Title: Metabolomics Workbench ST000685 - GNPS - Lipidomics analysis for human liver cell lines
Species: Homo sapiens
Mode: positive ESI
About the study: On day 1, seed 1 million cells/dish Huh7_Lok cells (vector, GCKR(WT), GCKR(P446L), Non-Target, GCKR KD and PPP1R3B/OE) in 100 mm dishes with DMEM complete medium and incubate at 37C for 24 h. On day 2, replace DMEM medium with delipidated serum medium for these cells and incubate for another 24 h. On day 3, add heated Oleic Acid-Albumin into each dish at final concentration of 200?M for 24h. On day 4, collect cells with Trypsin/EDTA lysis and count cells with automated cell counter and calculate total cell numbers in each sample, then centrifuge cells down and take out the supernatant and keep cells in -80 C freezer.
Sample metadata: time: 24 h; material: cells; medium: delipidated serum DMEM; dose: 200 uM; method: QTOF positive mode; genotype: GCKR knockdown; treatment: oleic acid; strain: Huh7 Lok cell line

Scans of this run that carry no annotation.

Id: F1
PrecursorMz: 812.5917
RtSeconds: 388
Mz: [184.0736, 185.0759, 186.0779, 207.9980, 341.3051, 627.5344, 671.4986, 753.4834, 769.4772, 808.5873, 812.5996]
i: [16, 5, 3, 2, 5, 52, 8, 2, 4, 3, 100]

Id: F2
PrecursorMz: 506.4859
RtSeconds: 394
Mz: [224.2344, 236.2359, 250.2522, 254.2478, 264.2664, 268.2648, 268.2784, 476.4826, 488.4827, 489.4709, 506.4924]
i: [5, 41, 24, 7, 5, 4, 3, 3, 9, 4, 100]

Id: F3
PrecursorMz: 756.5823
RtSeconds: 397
Mz: [146.9812, 551.5034, 573.4847, 697.4775]
i: [18, 28, 64, 100]

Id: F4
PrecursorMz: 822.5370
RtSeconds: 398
Mz: [162.9550, 184.0728, 639.4692, 735.5698, 740.5648, 756.5520, 763.4672, 822.5455]
i: [2, 27, 2, 7, 1, 3, 26, 100]

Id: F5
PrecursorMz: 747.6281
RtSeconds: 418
Mz: [184.0728, 603.5371, 604.5383, 605.5419, 606.5442, 747.6365]
i: [11, 8, 22, 20, 100, 18]

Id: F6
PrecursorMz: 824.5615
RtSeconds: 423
Mz: [162.9543, 184.0729, 641.4952, 649.5137, 765.4832, 821.9335, 824.5568]
i: [2, 9, 1, 1, 17, 1, 100]

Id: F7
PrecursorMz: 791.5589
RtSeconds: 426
Mz: [164.0080, 184.0720, 185.0772, 186.0783, 463.2227, 603.5312, 606.5541, 628.5401, 649.5275, 650.5188, 668.5289, 748.4977]
i: [10, 7, 5, 6, 4, 6, 39, 20, 7, 100, 9, 62]

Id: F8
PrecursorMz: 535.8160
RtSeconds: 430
Mz: [252.2687, 253.2715, 264.2691, 265.2727, 282.2796, 283.2831, 505.5178, 517.5177]
i: [9, 9, 92, 100, 11, 15, 7, 24]

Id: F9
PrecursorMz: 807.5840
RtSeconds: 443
Mz: [184.0724, 504.2776, 504.3445, 505.3183, 505.3478, 506.3601, 507.3643, 579.5335, 605.5509, 606.5576, 624.5679, 665.4554, 665.9559, 666.2833, 666.4623, 720.5522, 748.4923, 748.5621, 765.4803, 767.4890, 805.4788, 807.5889]
i: [1, 1, 11, 1, 2, 8, 1, 1, 4, 1, 3, 4, 2, 1, 1, 1, 1, 5, 1, 1, 1, 100]

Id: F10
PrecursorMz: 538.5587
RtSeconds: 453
Mz: [281.2952, 282.2818, 283.2831, 299.3063, 300.3099, 520.5283]
i: [29, 100, 79, 29, 34, 4]

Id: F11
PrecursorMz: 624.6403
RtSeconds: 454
Mz: [88.1131, 281.2937, 282.2769, 299.3056, 439.2033, 495.2665, 537.5361, 551.3277, 607.3914, 624.6410]
i: [38, 2, 3, 2, 4, 13, 14, 11, 40, 100]

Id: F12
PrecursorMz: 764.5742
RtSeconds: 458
Mz: [102.1284, 184.0729, 185.0757, 495.2661, 551.3286, 579.5355, 607.3918, 663.4537, 764.5754]
i: [23, 5, 1, 4, 7, 7, 11, 30, 100]

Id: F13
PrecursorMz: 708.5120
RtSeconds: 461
Mz: [495.2687, 551.3283, 565.5616, 567.5764, 607.3905, 663.4523, 708.5136]
i: [16, 30, 4, 6, 38, 76, 100]

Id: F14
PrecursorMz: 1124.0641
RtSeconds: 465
Mz: [559.5184, 587.5500]
i: [91, 100]

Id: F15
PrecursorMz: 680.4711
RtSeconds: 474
Mz: [495.2653, 551.3289, 607.3911, 663.4533]
i: [21, 24, 29, 100]

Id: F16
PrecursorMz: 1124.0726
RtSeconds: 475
Mz: [559.5170, 587.5488, 1124.0780]
i: [73, 81, 100]

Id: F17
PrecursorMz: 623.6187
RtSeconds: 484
Mz: [59.0622, 282.2776, 339.2887, 340.2929, 341.2931, 565.5662, 605.5389, 621.6105, 623.6191]
i: [16, 1, 1, 1, 1, 5, 3, 1, 100]

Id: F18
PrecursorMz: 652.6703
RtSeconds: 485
Mz: [88.1132, 565.5666, 652.6718]
i: [36, 13, 100]

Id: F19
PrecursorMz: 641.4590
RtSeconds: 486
Mz: [339.2898, 340.2935, 341.2946, 342.2988, 559.5175, 604.5375, 606.5422, 624.5562]
i: [4, 13, 14, 8, 6, 4, 100, 4]

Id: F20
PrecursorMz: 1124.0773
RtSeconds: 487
Mz: [559.5187, 587.5502, 1124.0797]
i: [73, 81, 100]

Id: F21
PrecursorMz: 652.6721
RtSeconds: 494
Mz: [59.0629, 88.1128, 310.3090, 565.5654, 593.5952, 617.5526, 634.6475, 652.6676]
i: [2, 31, 2, 10, 2, 2, 5, 100]

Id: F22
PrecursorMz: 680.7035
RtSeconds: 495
Mz: [88.1133, 309.3252, 310.3097, 327.3367, 593.5975, 663.4544, 680.7021]
i: [31, 1, 2, 2, 12, 3, 100]

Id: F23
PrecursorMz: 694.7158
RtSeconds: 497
Mz: [102.1280, 309.3261, 310.3092, 327.3366, 407.2553, 579.5336, 593.5961, 694.7172]
i: [30, 2, 4, 3, 1, 31, 25, 100]

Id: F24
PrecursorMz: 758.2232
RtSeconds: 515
Mz: [147.0652, 149.0439, 184.0722, 207.0318, 221.0836, 281.0500, 295.1026, 299.0601, 326.9644, 341.0172, 355.0698, 359.0289, 415.0364, 429.0881, 503.1073, 615.5793, 755.7849, 758.2222]
i: [1, 1, 2, 1, 3, 15, 1, 4, 1, 7, 5, 1, 5, 9, 13, 3, 1, 100]

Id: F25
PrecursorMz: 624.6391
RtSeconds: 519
Mz: [59.0626, 88.1130, 256.2619, 281.2949, 282.2787, 299.3040, 340.3579, 522.5992, 523.6019, 537.5347, 565.5684, 606.6169, 624.6368]
i: [1, 25, 1, 2, 2, 1, 1, 10, 1, 8, 1, 21, 100]

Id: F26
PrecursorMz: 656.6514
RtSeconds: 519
Mz: [262.2498, 262.2581, 264.2663, 411.3490, 439.3789, 467.4109, 495.4402, 591.3790, 632.6314, 638.6282, 654.5376, 656.6503]
i: [3, 5, 3, 8, 63, 9, 7, 3, 3, 10, 3, 100]

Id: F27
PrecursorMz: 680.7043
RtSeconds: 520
Mz: [88.1132, 310.3105, 327.3367, 495.2662, 593.5984, 607.3912, 662.6796, 663.4557, 678.5163, 680.7037]
i: [26, 1, 2, 1, 11, 1, 3, 5, 1, 100]

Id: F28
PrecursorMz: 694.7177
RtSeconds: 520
Mz: [102.1283, 309.3259, 310.3097, 327.3365, 395.3142, 579.5349, 593.5970, 659.5881, 676.6568, 694.7173]
i: [24, 4, 5, 5, 3, 65, 20, 10, 4, 100]

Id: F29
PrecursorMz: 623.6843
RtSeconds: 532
Mz: [59.0629, 88.1133, 310.3095, 311.3121, 312.3176, 536.5752, 565.5638, 621.6117, 623.6774]
i: [30, 22, 4, 5, 4, 100, 11, 5, 40]

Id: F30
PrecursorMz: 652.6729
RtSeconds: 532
Mz: [88.1131, 565.5649, 634.6436, 652.6705]
i: [43, 17, 3, 100]

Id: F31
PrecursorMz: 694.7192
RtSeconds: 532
Mz: [102.1272, 309.2798, 309.3279, 310.3081, 311.2946, 339.2871, 367.3215, 395.3497, 579.5339, 593.5970, 659.5960, 677.6052, 694.7172]
i: [27, 2, 1, 2, 1, 10, 2, 9, 24, 9, 20, 3, 100]

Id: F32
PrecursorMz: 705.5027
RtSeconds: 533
Mz: [184.0721, 435.2365, 579.3608, 579.5533, 645.2776, 645.5537, 647.5538, 705.5007]
i: [8, 1, 4, 6, 3, 4, 7, 100]

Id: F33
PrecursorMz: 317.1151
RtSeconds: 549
Mz: [98.9741, 136.1189, 154.9331, 238.8750, 256.1535, 256.9651, 257.0058, 258.9689, 258.9950, 274.9722, 292.9864, 300.2661, 317.1137]
i: [5, 3, 5, 6, 6, 76, 3, 3, 8, 12, 3, 3, 100]

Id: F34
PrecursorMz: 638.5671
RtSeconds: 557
Mz: [74.0977, 102.1280, 281.2942, 282.2790, 283.2642, 296.3320, 299.3062, 309.3280, 310.3109, 311.2939, 327.3378, 339.2906, 534.6019, 537.5336, 552.6096, 565.5649, 565.6107, 593.5960, 603.5438, 620.6566, 621.6277, 636.5986]
i: [34, 100, 11, 11, 6, 20, 11, 10, 14, 4, 12, 6, 8, 36, 23, 62, 6, 18, 5, 6, 18, 6]

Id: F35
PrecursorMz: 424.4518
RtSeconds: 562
Mz: [282.3133, 300.3279, 424.4508]
i: [5, 100, 46]

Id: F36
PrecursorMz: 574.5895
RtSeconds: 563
Mz: [149.0276, 279.1581, 313.2708, 321.3001, 322.3084, 411.3171, 472.9257, 557.3140, 574.5912]
i: [1, 2, 1, 2, 2, 1, 1, 1, 100]

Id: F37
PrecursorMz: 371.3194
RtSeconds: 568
Mz: [55.0611, 73.0476, 101.0623, 111.0448, 129.0535, 133.0890, 147.0644, 163.1355, 226.9891, 241.1786, 250.9702, 259.1911, 266.9978, 268.2555, 268.9815, 269.0315, 281.0490, 285.0086, 353.3209, 355.0699, 355.2119, 356.2291]
i: [7, 19, 15, 32, 100, 5, 19, 5, 5, 23, 7, 18, 54, 7, 12, 5, 28, 9, 6, 64, 5, 13]

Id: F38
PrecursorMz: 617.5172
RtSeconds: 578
Mz: [135.1162, 183.1400, 279.2317, 480.5501, 614.6334, 617.5123]
i: [1, 1, 2, 4, 2, 100]

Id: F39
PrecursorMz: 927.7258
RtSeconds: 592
Mz: [459.3418, 599.4741, 603.5361, 613.4487, 656.4982, 669.5142, 697.5444, 725.5707, 726.5709, 729.5601, 739.5902, 740.5933, 741.6021, 755.5763, 769.5944, 771.5888, 785.5941, 797.6302, 813.5975, 881.7222, 897.6966, 927.7293]
i: [2, 1, 2, 2, 6, 1, 1, 4, 1, 2, 4, 14, 5, 4, 18, 1, 11, 2, 4, 20, 3, 100]

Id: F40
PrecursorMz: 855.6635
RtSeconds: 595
Mz: [550.7853, 573.4836, 615.9019, 773.6504, 795.3954, 795.8014, 795.9288, 797.6621, 797.6865, 837.7458, 837.8510, 847.6811, 852.8857, 855.6624]
i: [1, 1, 2, 1, 1, 1, 1, 3, 1, 1, 2, 7, 1, 100]

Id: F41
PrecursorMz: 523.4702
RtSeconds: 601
Mz: [256.2973, 284.3320, 506.9875, 508.5817, 523.4724]
i: [2, 2, 2, 33, 100]

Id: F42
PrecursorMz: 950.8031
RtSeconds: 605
Mz: [265.2523, 381.2995, 449.3621, 463.3773, 464.3832, 465.3918, 491.3717, 493.3881, 509.3832, 575.5060, 601.5208, 602.5272, 603.5334, 605.5115, 619.5280, 679.5735, 763.6697, 773.6263, 774.6615, 791.6622, 792.6695, 950.8026]
i: [1, 1, 1, 3, 1, 3, 2, 20, 11, 1, 1, 1, 19, 1, 2, 3, 6, 1, 2, 2, 2, 100]

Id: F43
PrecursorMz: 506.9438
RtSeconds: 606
Mz: [123.1196, 125.0959, 268.2987, 284.3324, 336.8866, 342.0221, 402.9847, 424.8900, 447.1602]
i: [14, 14, 20, 31, 23, 23, 100, 26, 53]

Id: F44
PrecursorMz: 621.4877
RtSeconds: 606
Mz: [296.3297, 310.3124, 311.2582, 338.3432, 352.3924, 356.3846, 385.2686, 590.6588, 608.6693, 621.4883]
i: [10, 4, 2, 3, 16, 3, 2, 14, 45, 100]

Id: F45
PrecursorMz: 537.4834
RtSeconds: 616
Mz: [281.2944, 282.2787, 299.3046]
i: [32, 100, 31]

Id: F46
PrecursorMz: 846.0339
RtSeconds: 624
Mz: [547.4761, 547.5112, 549.4803, 563.4969, 564.5061, 573.4932, 575.5060, 577.5190, 591.5278, 603.5386, 634.7114]
i: [39, 15, 55, 100, 8, 29, 61, 74, 16, 25, 35]

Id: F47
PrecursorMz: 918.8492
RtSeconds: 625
Mz: [612.8843, 613.8915, 614.8951, 615.8973]
i: [8, 93, 100, 9]

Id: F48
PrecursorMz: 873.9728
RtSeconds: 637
Mz: [265.2509, 550.4971, 565.5190, 573.4869, 574.4855, 575.5007, 576.5149, 577.5172, 578.5176, 579.5266, 591.5308, 600.4924, 601.5158, 603.5334, 604.5460, 605.5342, 856.7510]
i: [10, 5, 5, 16, 27, 100, 8, 37, 5, 18, 46, 8, 13, 63, 32, 5, 6]

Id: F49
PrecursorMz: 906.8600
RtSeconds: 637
Mz: [603.5327, 604.5377, 605.5414, 606.5446, 607.5474, 889.8030]
i: [8, 29, 76, 100, 64, 8]

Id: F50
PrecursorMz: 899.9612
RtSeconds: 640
Mz: [265.2519, 289.2565, 327.2933, 339.2870, 575.5049, 576.5056, 577.5146, 593.5409, 599.5026, 600.5040, 601.5233, 602.5251, 603.5268, 617.5466, 628.5372, 629.5357, 629.5537, 630.5347, 867.7920, 881.7913, 882.7701, 896.9240]
i: [18, 19, 25, 24, 59, 60, 47, 19, 24, 57, 100, 62, 77, 66, 25, 18, 30, 16, 76, 23, 28, 16]

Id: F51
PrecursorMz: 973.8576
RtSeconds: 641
Mz: [88.1121, 89.1157, 603.5352, 625.5157, 629.5479, 651.5319, 665.4540, 669.5455, 691.4709, 907.7710, 933.7875]
i: [64, 6, 11, 15, 15, 23, 5, 5, 6, 6, 100]

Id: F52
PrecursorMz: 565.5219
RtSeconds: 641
Mz: [95.0866, 239.2360, 281.2950, 282.2786, 299.3052, 309.3256, 310.3100, 327.3367, 547.5566, 565.5190]
i: [1, 1, 7, 19, 7, 7, 21, 7, 2, 100]

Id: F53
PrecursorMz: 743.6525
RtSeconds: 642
Mz: [135.1158, 369.3509, 370.3537, 405.3714, 743.6539]
i: [1, 12, 11, 2, 100]

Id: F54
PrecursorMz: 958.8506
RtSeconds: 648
Mz: [605.5378, 633.5764, 634.5760, 655.5642, 658.5817, 659.5851, 937.8107, 941.8396]
i: [5, 8, 6, 6, 9, 8, 100, 8]

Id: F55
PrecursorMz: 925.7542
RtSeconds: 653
Mz: [253.2534, 579.5344, 922.8303, 925.7679]
i: [5, 39, 2, 100]

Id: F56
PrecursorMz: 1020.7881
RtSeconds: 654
Mz: [721.6147, 935.8057, 962.8235, 985.7532, 1003.8594, 1020.7837]
i: [3, 19, 48, 3, 3, 100]

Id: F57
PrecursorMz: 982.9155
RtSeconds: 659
Mz: [271.2426, 289.2525, 317.2829, 339.2898, 395.3532, 577.5195, 603.5350, 605.5497, 627.5345, 629.5495, 631.5653, 655.5665, 657.5816, 659.5977, 681.5823, 683.5975, 685.6122, 709.6129, 947.8438, 965.8544, 979.7103]
i: [5, 7, 4, 8, 4, 6, 14, 31, 23, 9, 53, 40, 16, 100, 18, 84, 5, 10, 10, 69, 5]

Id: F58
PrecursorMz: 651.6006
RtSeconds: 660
Mz: [363.3266, 369.3509, 590.6539, 591.3662, 651.6096]
i: [11, 6, 89, 4, 100]

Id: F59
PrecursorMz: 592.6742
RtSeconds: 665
Mz: [284.3310, 340.3939, 590.7731, 592.6755]
i: [1, 1, 4, 100]

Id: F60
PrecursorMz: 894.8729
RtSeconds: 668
Mz: [579.5342, 607.5661]
i: [50, 100]
